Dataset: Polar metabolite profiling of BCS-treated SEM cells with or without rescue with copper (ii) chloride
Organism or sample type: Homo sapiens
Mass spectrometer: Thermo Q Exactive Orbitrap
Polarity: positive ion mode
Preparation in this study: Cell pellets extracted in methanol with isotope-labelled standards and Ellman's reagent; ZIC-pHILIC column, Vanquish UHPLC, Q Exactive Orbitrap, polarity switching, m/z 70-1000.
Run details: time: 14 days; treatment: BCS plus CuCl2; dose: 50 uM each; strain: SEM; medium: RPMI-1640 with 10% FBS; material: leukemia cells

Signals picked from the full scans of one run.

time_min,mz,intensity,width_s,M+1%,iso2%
2.14,496.339,2.1e6,10,31,-
2.17,476.305,8.4e5,7,-,-
2.17,216.196,8.3e5,9,-,-
2.17,357.132,8.0e5,13,22,-
2.17,237.169,7.7e5,9,-,-
2.17,198.185,7.1e5,10,-,-
2.19,226.180,9.2e6,9,15,-
2.19,244.190,5.3e6,9,14,-
2.19,432.279,1.2e6,7,-,-
2.19,375.142,7.9e5,12,-,-
2.22,236.047,8.9e5,9,-,-
2.24,459.067,8.5e6,9,24,8
2.24,193.143,1.5e6,7,-,-
2.24,388.253,1.5e6,7,-,-
2.27,135.102,7.6e6,7,7,-
2.27,344.226,1.6e6,7,-,-
2.29,212.164,1.2e6,7,-,-
2.29,271.096,7.7e5,16,-,-
2.32,222.031,3.8e6,6,12,33
2.32,300.201,2.1e6,6,-,-
2.32,283.175,1.6e6,6,-,-
2.32,427.094,1.3e6,6,-,-
2.32,172.133,7.6e5,19,-,-
2.34,192.159,2.0e7,7,9,-
2.34,239.149,9.5e6,6,12,2
2.34,445.051,2.8e6,6,19,-
2.34,256.175,2.3e6,4,-,-
2.34,302.195,1.8e6,6,-,-
2.34,137.060,1.4e6,24,-,-
2.34,174.149,1.1e6,7,-,-
2.34,180.102,9.4e5,7,-,-
2.34,198.149,9.4e5,6,-,-
2.34,365.007,9.0e5,4,-,-
2.34,154.050,7.6e5,9,-,-
2.34,245.138,7.2e5,7,-,-
2.36,521.083,3.3e7,7,30,8
2.36,431.035,1.1e6,7,24,-
2.39,195.123,1.4e7,13,8,1
2.39,212.149,9.5e5,12,-,-
2.39,543.066,6.9e5,7,-,-
2.49,139.087,8.9e5,15,8,-
2.51,114.091,4.2e6,17,6,-
2.59,167.081,7.0e5,15,-,-
2.61,127.039,3.8e6,12,6,-
2.64,151.096,6.6e6,8,-,-
2.64,256.081,1.0e6,14,11,-
2.66,138.091,2.5e6,12,8,-
2.66,88.112,8.2e5,106,-,-
2.69,253.104,1.1e6,106,20,-
2.71,125.071,9.4e5,17,7,-
2.74,151.096,7.9e6,11,7,-
2.74,168.123,2.4e6,15,6,-
2.86,431.035,8.4e5,17,25,-
2.89,197.044,4.3e6,14,9,-
2.91,169.097,2.3e6,12,9,-
2.91,96.044,1.3e6,9,-,-
2.96,417.020,2.9e6,12,19,7
2.96,137.071,9.3e5,15,-,-
2.99,155.081,7.0e6,11,8,1
3.02,83.060,9.7e5,15,-,-
3.02,202.180,9.7e5,25,11,-
3.02,84.044,9.3e5,9,-,-
3.07,123.055,5.8e6,12,7,-
3.21,242.066,2.4e6,12,12,-
3.31,243.112,7.3e5,15,-,-
3.39,171.113,2.2e6,79,-,-
3.41,311.073,1.8e6,16,15,-
3.44,141.066,7.2e5,28,-,-
3.49,910.845,7.3e5,22,40,43
3.51,289.091,8.8e6,19,13,2
3.53,185.092,2.3e7,18,9,1
3.53,127.039,8.3e6,19,6,-
3.53,467.909,8.7e5,26,-,-
3.53,149.071,7.5e5,18,-,-
3.56,878.871,4.2e6,21,37,33
3.56,167.081,2.0e6,18,8,-
3.58,170.081,6.3e6,15,10,-
3.58,482.904,1.3e6,34,-,-
3.58,152.071,8.7e5,13,10,-
3.61,466.906,4.9e6,26,-,-
3.61,468.902,9.9e5,25,-,-
3.61,217.070,8.3e5,28,13,-
3.63,450.932,1.4e7,25,16,12
3.63,873.915,3.6e6,25,40,34
3.63,187.060,1.4e6,19,10,-
3.66,477.949,9.3e6,40,18,16
3.66,168.065,1.1e6,15,9,-
3.68,846.897,1.2e6,16,37,-
3.70,232.154,7.9e6,23,12,1
3.70,445.951,1.2e6,54,-,-
3.73,212.095,1.1e7,79,7,5
3.73,113.071,2.4e6,16,7,-
3.75,445.976,1.6e8,71,19,13
3.78,487.004,7.0e5,60,20,18
3.80,445.965,2.9e6,18,-,-
3.83,410.939,2.6e6,69,17,14
3.85,449.966,8.1e5,69,-,-
4.02,114.091,9.7e5,6,-,-
4.02,172.060,7.4e5,28,-,-
4.05,180.087,1.2e6,28,8,-
